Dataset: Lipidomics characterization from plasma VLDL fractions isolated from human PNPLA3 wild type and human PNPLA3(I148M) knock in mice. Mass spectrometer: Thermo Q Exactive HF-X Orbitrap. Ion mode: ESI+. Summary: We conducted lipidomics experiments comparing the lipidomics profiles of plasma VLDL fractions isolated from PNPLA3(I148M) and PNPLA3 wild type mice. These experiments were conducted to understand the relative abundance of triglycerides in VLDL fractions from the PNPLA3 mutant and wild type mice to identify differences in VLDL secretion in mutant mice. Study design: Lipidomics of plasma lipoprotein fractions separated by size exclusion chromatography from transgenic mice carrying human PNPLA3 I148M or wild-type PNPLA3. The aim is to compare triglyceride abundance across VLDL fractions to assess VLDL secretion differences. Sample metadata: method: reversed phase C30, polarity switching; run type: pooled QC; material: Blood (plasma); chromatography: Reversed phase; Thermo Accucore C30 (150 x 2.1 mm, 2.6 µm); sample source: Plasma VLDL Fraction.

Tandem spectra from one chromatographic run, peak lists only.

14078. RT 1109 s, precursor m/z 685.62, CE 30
mz[56.41]=255 mz[60.51]=244 mz[65.45]=255 mz[72.26]=255 mz[84.82]=245 mz[128.21]=263 mz[135.45]=243 mz[150.68]=254
mz[222.97]=1000 mz[301.48]=345 mz[301.50]=339 mz[508.14]=262 mz[518.00]=309 mz[651.36]=261

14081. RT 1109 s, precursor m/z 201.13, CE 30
mz[50.33]=855 mz[61.00]=881 mz[61.01]=810 mz[63.32]=895 mz[63.41]=763 mz[63.42]=830 mz[69.74]=859 mz[76.60]=1000
mz[77.94]=787 mz[81.38]=792 mz[82.96]=789 mz[85.00]=840 mz[90.60]=829 mz[141.94]=775

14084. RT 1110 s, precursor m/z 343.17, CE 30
mz[62.88]=193 mz[62.95]=212 mz[68.24]=236 mz[74.13]=196 mz[102.10]=211 mz[109.49]=223 mz[167.39]=215 mz[170.93]=229
mz[221.54]=405 mz[221.56]=1000 mz[299.04]=253 mz[301.49]=477

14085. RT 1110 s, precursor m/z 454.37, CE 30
mz[56.07]=393 mz[62.79]=390 mz[62.84]=424 mz[62.85]=365 mz[70.91]=391 mz[97.19]=365 mz[102.10]=370 mz[120.85]=353
mz[207.16]=386 mz[252.41]=364 mz[293.66]=365 mz[301.49]=1000 mz[336.47]=361 mz[380.45]=497

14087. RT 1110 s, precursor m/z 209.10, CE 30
mz[51.60]=804 mz[53.94]=802 mz[62.70]=1000 mz[65.87]=916 mz[70.00]=825 mz[70.10]=873 mz[70.19]=880 mz[71.48]=799
mz[71.64]=864 mz[92.92]=921 mz[103.54]=891 mz[104.87]=708 mz[137.46]=838 mz[142.90]=916

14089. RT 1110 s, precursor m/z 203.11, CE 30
mz[51.23]=864 mz[54.08]=756 mz[60.65]=846 mz[62.78]=906 mz[65.41]=897 mz[65.48]=845 mz[70.97]=1000 mz[71.08]=898
mz[74.05]=846 mz[75.87]=848 mz[84.49]=845 mz[108.17]=836 mz[131.07]=857 mz[156.89]=880

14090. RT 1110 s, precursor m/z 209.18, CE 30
mz[55.69]=864 mz[60.42]=897 mz[62.86]=873 mz[62.87]=930 mz[64.76]=796 mz[71.09]=959 mz[74.06]=958 mz[74.09]=889
mz[74.17]=911 mz[80.86]=1000 mz[85.81]=868 mz[92.77]=915 mz[99.57]=960 mz[142.06]=907

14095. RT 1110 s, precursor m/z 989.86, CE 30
mz[74.11]=276 mz[74.15]=239 mz[108.21]=297 mz[127.34]=242 mz[140.86]=230 mz[155.01]=241 mz[161.13]=289 mz[183.73]=312
mz[208.94]=237 mz[229.05]=245 mz[301.49]=1000 mz[525.33]=305 mz[551.08]=341

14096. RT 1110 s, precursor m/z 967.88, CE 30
mz[67.25]=355 mz[68.18]=378 mz[74.13]=357 mz[77.31]=342 mz[77.36]=334 mz[142.42]=338 mz[224.76]=392 mz[224.77]=1000
mz[257.52]=366 mz[284.26]=358 mz[442.53]=339 mz[472.95]=353 mz[835.59]=346 mz[942.08]=363

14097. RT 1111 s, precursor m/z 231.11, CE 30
mz[65.46]=126 mz[68.19]=143 mz[68.22]=147 mz[71.07]=126 mz[74.09]=135 mz[77.41]=140 mz[77.49]=154 mz[84.25]=131
mz[84.55]=128 mz[84.61]=152 mz[99.26]=125 mz[103.81]=145 mz[203.89]=145 mz[220.92]=1000

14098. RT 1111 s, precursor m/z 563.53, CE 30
mz[60.85]=432 mz[62.79]=449 mz[63.29]=467 mz[65.62]=451 mz[177.70]=428 mz[182.04]=445 mz[196.45]=558 mz[225.63]=1000
mz[262.59]=451 mz[285.78]=513 mz[301.48]=646 mz[301.50]=468 mz[378.03]=529 mz[472.23]=550

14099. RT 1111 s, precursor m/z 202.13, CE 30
mz[55.35]=803 mz[60.97]=1000 mz[62.07]=777 mz[68.74]=763 mz[69.11]=768 mz[71.54]=708 mz[71.73]=714 mz[77.90]=800
mz[88.39]=788 mz[98.15]=891 mz[119.11]=790 mz[122.10]=862 mz[137.57]=813 mz[186.56]=837

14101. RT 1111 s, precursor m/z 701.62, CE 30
mz[59.42]=676 mz[68.14]=672 mz[80.80]=683 mz[80.82]=719 mz[105.40]=730 mz[145.58]=644 mz[156.57]=747 mz[224.92]=1000
mz[224.93]=828 mz[296.42]=698 mz[329.75]=642 mz[477.46]=648 mz[494.78]=663 mz[599.13]=749

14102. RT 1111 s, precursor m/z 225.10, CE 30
mz[57.16]=608 mz[65.59]=570 mz[65.61]=644 mz[65.63]=1000 mz[68.30]=641 mz[68.31]=632 mz[68.33]=562 mz[71.19]=646
mz[77.53]=561 mz[79.65]=590 mz[90.37]=573 mz[94.09]=689 mz[97.45]=651 mz[197.75]=597

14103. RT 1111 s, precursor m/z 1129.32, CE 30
mz[87.70]=298 mz[99.26]=300 mz[119.27]=359 mz[170.00]=331 mz[223.15]=1000 mz[224.82]=329 mz[247.65]=347 mz[254.09]=334
mz[301.49]=364 mz[304.96]=337 mz[340.18]=339 mz[357.97]=319 mz[920.36]=389 mz[921.61]=365

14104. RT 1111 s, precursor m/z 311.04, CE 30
mz[62.85]=368 mz[70.97]=390 mz[73.92]=339 mz[77.04]=385 mz[96.20]=320 mz[115.25]=402 mz[130.48]=365 mz[139.01]=407
mz[153.37]=390 mz[197.18]=368 mz[225.25]=1000 mz[234.23]=489 mz[245.17]=358 mz[301.49]=469

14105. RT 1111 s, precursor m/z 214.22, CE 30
mz[57.47]=827 mz[62.70]=801 mz[63.39]=942 mz[63.61]=925 mz[67.82]=839 mz[68.67]=1000 mz[74.66]=916 mz[89.83]=895
mz[98.23]=862 mz[99.78]=892 mz[101.67]=900 mz[104.70]=826 mz[106.16]=874 mz[146.09]=792

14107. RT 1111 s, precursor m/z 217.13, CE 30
mz[50.01]=783 mz[62.90]=878 mz[62.92]=799 mz[65.52]=883 mz[80.74]=914 mz[81.85]=923 mz[92.85]=867 mz[94.03]=893
mz[104.62]=920 mz[141.06]=794 mz[169.40]=1000 mz[174.58]=965 mz[181.53]=834 mz[192.32]=884

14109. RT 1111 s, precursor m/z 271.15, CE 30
mz[52.20]=315 mz[62.94]=322 mz[67.98]=396 mz[68.18]=376 mz[68.19]=295 mz[71.06]=422 mz[132.78]=300 mz[144.74]=316
mz[159.48]=344 mz[221.94]=1000 mz[221.95]=677 mz[236.83]=354 mz[241.52]=309 mz[266.84]=300

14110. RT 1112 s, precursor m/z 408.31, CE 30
mz[60.29]=296 mz[65.35]=429 mz[73.97]=323 mz[77.13]=314 mz[78.40]=291 mz[103.57]=353 mz[147.71]=325 mz[176.14]=314
mz[224.05]=1000 mz[235.36]=289 mz[236.81]=299 mz[248.07]=316 mz[319.70]=303 mz[362.08]=295

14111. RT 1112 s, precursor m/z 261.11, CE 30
mz[51.54]=424 mz[52.39]=413 mz[56.68]=403 mz[68.67]=501 mz[68.67]=695 mz[68.67]=544 mz[91.86]=401 mz[98.13]=423
mz[110.34]=441 mz[131.08]=423 mz[187.10]=435 mz[187.30]=457 mz[224.04]=1000 mz[240.19]=422

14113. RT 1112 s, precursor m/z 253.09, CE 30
mz[54.33]=742 mz[55.36]=803 mz[63.08]=727 mz[65.39]=1000 mz[68.48]=921 mz[76.09]=849 mz[84.62]=880 mz[100.29]=862
mz[109.43]=775 mz[137.41]=803 mz[143.70]=758 mz[149.98]=996 mz[176.14]=774

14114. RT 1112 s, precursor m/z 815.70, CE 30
mz[68.25]=228 mz[71.12]=247 mz[84.80]=246 mz[107.51]=214 mz[132.65]=224 mz[165.57]=225 mz[236.64]=213 mz[301.49]=1000
mz[347.07]=223 mz[375.41]=233 mz[378.49]=225 mz[412.93]=218 mz[615.26]=230 mz[742.90]=265

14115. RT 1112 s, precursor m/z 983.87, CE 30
mz[68.07]=411 mz[71.00]=407 mz[71.03]=409 mz[74.06]=372 mz[94.26]=367 mz[149.58]=362 mz[157.45]=351 mz[205.29]=405
mz[224.39]=1000 mz[295.06]=374 mz[296.70]=351 mz[301.49]=397 mz[508.66]=360 mz[950.72]=413

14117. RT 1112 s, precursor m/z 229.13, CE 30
mz[56.59]=307 mz[58.73]=310 mz[66.01]=392 mz[66.03]=297 mz[66.05]=321 mz[68.19]=326 mz[68.76]=383 mz[87.89]=299
mz[97.82]=337 mz[102.97]=341 mz[124.30]=301 mz[129.59]=341 mz[137.68]=326 mz[224.81]=1000

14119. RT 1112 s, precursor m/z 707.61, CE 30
mz[65.45]=267 mz[71.06]=291 mz[74.48]=245 mz[77.39]=246 mz[80.91]=309 mz[131.25]=245 mz[154.04]=271 mz[155.34]=264
mz[222.39]=1000 mz[264.38]=284 mz[288.87]=257 mz[301.48]=396 mz[474.56]=257 mz[543.28]=266

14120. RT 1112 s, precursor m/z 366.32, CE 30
mz[65.55]=464 mz[68.12]=436 mz[69.33]=463 mz[70.97]=472 mz[80.78]=498 mz[84.52]=630 mz[107.71]=465 mz[121.05]=463
mz[211.17]=496 mz[225.15]=640 mz[225.16]=1000 mz[300.03]=457 mz[322.98]=448 mz[348.87]=510

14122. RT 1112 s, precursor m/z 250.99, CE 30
mz[60.86]=207 mz[65.33]=193 mz[65.39]=208 mz[65.44]=195 mz[68.11]=265 mz[73.70]=204 mz[74.06]=190 mz[87.08]=195
mz[109.66]=204 mz[117.90]=212 mz[131.18]=172 mz[137.25]=220 mz[179.54]=194 mz[222.60]=1000

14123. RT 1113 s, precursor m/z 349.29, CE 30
mz[59.96]=257 mz[60.99]=340 mz[63.46]=260 mz[63.47]=255 mz[71.61]=259 mz[93.53]=264 mz[112.57]=281 mz[159.84]=305
mz[160.45]=265 mz[165.39]=253 mz[222.58]=300 mz[222.59]=1000 mz[238.93]=281 mz[301.49]=337

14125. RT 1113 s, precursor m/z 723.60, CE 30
mz[51.08]=222 mz[63.02]=231 mz[65.57]=269 mz[65.57]=233 mz[68.17]=219 mz[71.03]=295 mz[94.03]=223 mz[187.74]=218
mz[222.09]=1000 mz[282.91]=221 mz[301.49]=466 mz[308.69]=233 mz[315.17]=222 mz[399.06]=257

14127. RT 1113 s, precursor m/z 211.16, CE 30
mz[57.34]=1000 mz[62.91]=921 mz[64.07]=920 mz[65.64]=969 mz[71.24]=914 mz[73.76]=876 mz[74.02]=978 mz[74.12]=885
mz[77.55]=854 mz[90.62]=991 mz[106.87]=942 mz[110.58]=843 mz[115.25]=848 mz[198.82]=989

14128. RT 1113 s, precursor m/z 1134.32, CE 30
mz[90.13]=249 mz[126.81]=266 mz[193.98]=242 mz[248.38]=257 mz[301.48]=1000 mz[316.43]=269 mz[336.87]=262 mz[386.12]=238
mz[453.70]=264 mz[470.47]=258 mz[644.53]=287 mz[782.64]=310 mz[861.17]=322 mz[964.35]=264

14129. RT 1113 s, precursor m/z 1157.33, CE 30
mz[81.73]=346 mz[180.23]=309 mz[223.91]=299 mz[301.48]=1000 mz[301.50]=957 mz[377.59]=373 mz[410.73]=401 mz[619.96]=356
mz[733.51]=365 mz[1144.45]=367

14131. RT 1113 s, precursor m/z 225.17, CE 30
mz[60.41]=252 mz[62.97]=328 mz[65.52]=323 mz[73.76]=262 mz[74.16]=255 mz[75.99]=282 mz[77.38]=280 mz[88.50]=269
mz[89.21]=289 mz[108.19]=258 mz[110.20]=289 mz[126.92]=281 mz[199.16]=289 mz[223.24]=1000

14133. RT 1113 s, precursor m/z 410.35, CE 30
mz[54.45]=287 mz[56.02]=326 mz[68.18]=295 mz[68.30]=309 mz[74.27]=314 mz[74.33]=337 mz[74.41]=289 mz[96.72]=291
mz[128.35]=332 mz[155.17]=287 mz[250.82]=279 mz[301.48]=1000 mz[301.50]=625 mz[328.59]=315

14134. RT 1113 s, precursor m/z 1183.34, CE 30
mz[116.37]=341 mz[151.75]=376 mz[301.48]=1000 mz[301.50]=762 mz[515.09]=371 mz[946.52]=405 mz[968.06]=394

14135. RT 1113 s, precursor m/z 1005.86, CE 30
mz[78.08]=279 mz[78.27]=260 mz[78.84]=254 mz[102.14]=309 mz[110.65]=287 mz[168.34]=289 mz[204.30]=242 mz[293.27]=293
mz[301.47]=427 mz[301.49]=1000 mz[398.72]=260 mz[731.86]=306 mz[915.25]=385

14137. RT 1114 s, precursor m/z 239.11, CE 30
mz[50.59]=813 mz[52.15]=828 mz[63.20]=846 mz[64.46]=761 mz[68.41]=964 mz[73.76]=761 mz[74.42]=1000 mz[77.71]=952
mz[79.21]=835 mz[79.45]=742 mz[125.56]=832 mz[157.11]=760 mz[158.66]=742 mz[212.78]=799

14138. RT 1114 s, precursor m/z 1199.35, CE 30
mz[86.81]=292 mz[108.34]=307 mz[119.48]=342 mz[141.36]=312 mz[188.45]=310 mz[194.14]=370 mz[224.56]=1000 mz[246.83]=303
mz[248.96]=320 mz[259.18]=317 mz[529.58]=377 mz[648.63]=403

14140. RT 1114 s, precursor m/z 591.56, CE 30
mz[51.22]=254 mz[53.45]=234 mz[59.50]=246 mz[59.93]=256 mz[81.86]=287 mz[97.03]=266 mz[136.89]=274 mz[175.27]=278
mz[224.23]=1000 mz[232.11]=263 mz[244.33]=301

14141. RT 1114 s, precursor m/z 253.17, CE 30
mz[61.11]=815 mz[66.10]=724 mz[71.61]=816 mz[71.71]=841 mz[74.79]=742 mz[78.43]=714 mz[81.59]=798 mz[87.53]=708
mz[93.64]=757 mz[108.07]=819 mz[160.78]=777 mz[182.23]=780 mz[224.21]=1000 mz[224.22]=797

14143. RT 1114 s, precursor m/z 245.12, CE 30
mz[60.02]=440 mz[65.42]=446 mz[65.44]=590 mz[68.10]=606 mz[68.20]=465 mz[71.01]=543 mz[71.49]=481 mz[96.82]=439
mz[155.93]=504 mz[173.97]=445 mz[197.79]=440 mz[205.69]=455 mz[223.92]=743 mz[223.94]=1000

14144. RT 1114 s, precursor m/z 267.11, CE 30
mz[53.09]=168 mz[73.35]=176 mz[74.57]=175 mz[77.39]=204 mz[77.43]=169 mz[77.44]=179 mz[77.45]=176 mz[80.89]=196
mz[100.49]=176 mz[112.01]=178 mz[128.94]=164 mz[157.19]=170 mz[221.68]=1000 mz[257.82]=202

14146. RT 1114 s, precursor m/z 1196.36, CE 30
mz[112.15]=329 mz[160.32]=300 mz[185.83]=456 mz[206.98]=314 mz[223.26]=643 mz[223.27]=1000 mz[265.68]=314 mz[366.55]=316
mz[473.04]=352 mz[485.68]=326 mz[513.25]=301 mz[574.58]=303 mz[901.36]=367 mz[1193.01]=417

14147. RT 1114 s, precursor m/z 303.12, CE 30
mz[55.45]=263 mz[58.77]=283 mz[61.13]=274 mz[65.97]=264 mz[65.98]=287 mz[66.01]=348 mz[81.48]=277 mz[81.51]=261
mz[136.39]=267 mz[223.26]=1000 mz[223.27]=381 mz[225.11]=319 mz[272.85]=337 mz[301.49]=300

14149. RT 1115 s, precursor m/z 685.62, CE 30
mz[60.56]=833 mz[60.56]=812 mz[68.10]=891 mz[70.36]=978 mz[98.55]=833 mz[100.01]=795 mz[182.21]=887 mz[301.48]=806
mz[353.21]=1000 mz[441.53]=903 mz[542.26]=862 mz[578.69]=820 mz[627.48]=810 mz[672.43]=770

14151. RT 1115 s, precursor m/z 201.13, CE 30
mz[62.88]=786 mz[68.12]=996 mz[72.05]=814 mz[84.49]=1000 mz[97.83]=808 mz[131.73]=748 mz[138.60]=800 mz[167.13]=821
mz[181.72]=809

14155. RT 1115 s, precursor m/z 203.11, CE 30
mz[57.45]=753 mz[59.55]=759 mz[63.30]=855 mz[65.35]=795 mz[68.18]=949 mz[122.34]=851 mz[144.70]=973 mz[168.43]=866
mz[172.94]=799 mz[200.57]=1000

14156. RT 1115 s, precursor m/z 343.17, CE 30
mz[60.47]=180 mz[60.78]=154 mz[85.82]=160 mz[86.79]=172 mz[130.21]=182 mz[140.72]=168 mz[146.78]=173 mz[173.45]=150
mz[200.33]=179 mz[221.55]=1000 mz[230.00]=168 mz[252.42]=161 mz[265.89]=151 mz[301.48]=293

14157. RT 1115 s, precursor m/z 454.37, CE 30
mz[60.56]=331 mz[62.79]=412 mz[62.88]=418 mz[68.07]=456 mz[77.31]=346 mz[99.58]=425 mz[111.67]=398 mz[151.83]=406
mz[154.37]=459 mz[156.86]=375 mz[193.18]=446 mz[270.05]=393 mz[301.48]=1000 mz[419.84]=404

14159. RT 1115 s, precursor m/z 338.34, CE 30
mz[54.20]=405 mz[68.72]=451 mz[68.76]=384 mz[68.76]=391 mz[74.53]=383 mz[103.11]=382 mz[108.45]=382 mz[115.24]=479
mz[142.91]=378 mz[189.95]=374 mz[222.73]=1000 mz[222.74]=864 mz[301.40]=412 mz[301.49]=556

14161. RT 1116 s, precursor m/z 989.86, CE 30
mz[78.88]=485 mz[88.03]=428 mz[102.62]=382 mz[115.11]=382 mz[126.56]=410 mz[136.58]=384 mz[195.80]=382 mz[225.40]=1000
mz[241.87]=415 mz[285.41]=406 mz[301.49]=412 mz[353.45]=404 mz[822.14]=505 mz[953.40]=479

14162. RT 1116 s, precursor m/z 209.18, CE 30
mz[52.57]=862 mz[62.55]=819 mz[65.47]=898 mz[80.35]=965 mz[80.64]=987 mz[81.61]=909 mz[99.71]=955 mz[129.74]=886
mz[131.58]=882 mz[148.16]=966 mz[148.90]=808 mz[162.89]=938 mz[189.92]=989 mz[201.49]=1000

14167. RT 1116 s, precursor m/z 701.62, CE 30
mz[55.97]=436 mz[59.61]=455 mz[68.20]=523 mz[68.22]=452 mz[70.96]=550 mz[74.05]=478 mz[79.92]=440 mz[150.54]=464
mz[224.76]=432 mz[224.77]=1000 mz[251.62]=436 mz[272.03]=443 mz[348.68]=459 mz[364.46]=428

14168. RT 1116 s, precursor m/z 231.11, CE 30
mz[51.09]=878 mz[53.46]=877 mz[53.81]=862 mz[58.39]=1000 mz[59.84]=862 mz[60.65]=815 mz[65.65]=806 mz[70.34]=907
mz[71.05]=868 mz[72.07]=923 mz[89.65]=999 mz[108.74]=866 mz[115.25]=941 mz[149.86]=910

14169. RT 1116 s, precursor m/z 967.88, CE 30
mz[68.32]=172 mz[76.99]=156 mz[77.47]=191 mz[84.70]=166 mz[102.09]=146 mz[113.62]=149 mz[220.92]=1000 mz[224.63]=148
mz[250.38]=154 mz[301.48]=372 mz[331.70]=156 mz[335.62]=160 mz[703.52]=143 mz[720.30]=143

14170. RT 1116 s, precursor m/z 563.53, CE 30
mz[63.06]=145 mz[65.56]=141 mz[68.27]=230 mz[74.29]=166 mz[97.49]=142 mz[101.14]=152 mz[159.39]=152 mz[195.50]=173
mz[211.89]=161 mz[221.04]=281 mz[221.05]=1000 mz[301.49]=294 mz[363.11]=172 mz[492.55]=144

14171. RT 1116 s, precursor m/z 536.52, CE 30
mz[61.13]=201 mz[61.13]=161 mz[66.16]=174 mz[68.89]=165 mz[77.99]=167 mz[82.70]=164 mz[98.05]=164 mz[107.80]=173
mz[221.02]=240 mz[221.04]=1000 mz[231.24]=203 mz[301.49]=324 mz[326.95]=183 mz[359.25]=171

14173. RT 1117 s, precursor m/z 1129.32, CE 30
mz[82.42]=589 mz[95.81]=549 mz[103.15]=568 mz[111.41]=624 mz[111.44]=522 mz[145.35]=485 mz[155.19]=599 mz[165.84]=578
mz[177.45]=538 mz[199.80]=531 mz[225.16]=1000 mz[245.13]=551 mz[281.59]=678 mz[875.93]=739

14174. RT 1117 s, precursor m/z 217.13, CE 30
mz[56.05]=569 mz[60.61]=650 mz[62.98]=1000 mz[65.59]=622 mz[68.26]=693 mz[72.60]=653 mz[74.42]=650 mz[74.89]=610
mz[79.62]=664 mz[102.45]=725 mz[107.66]=621 mz[122.05]=844 mz[171.19]=681 mz[207.03]=704
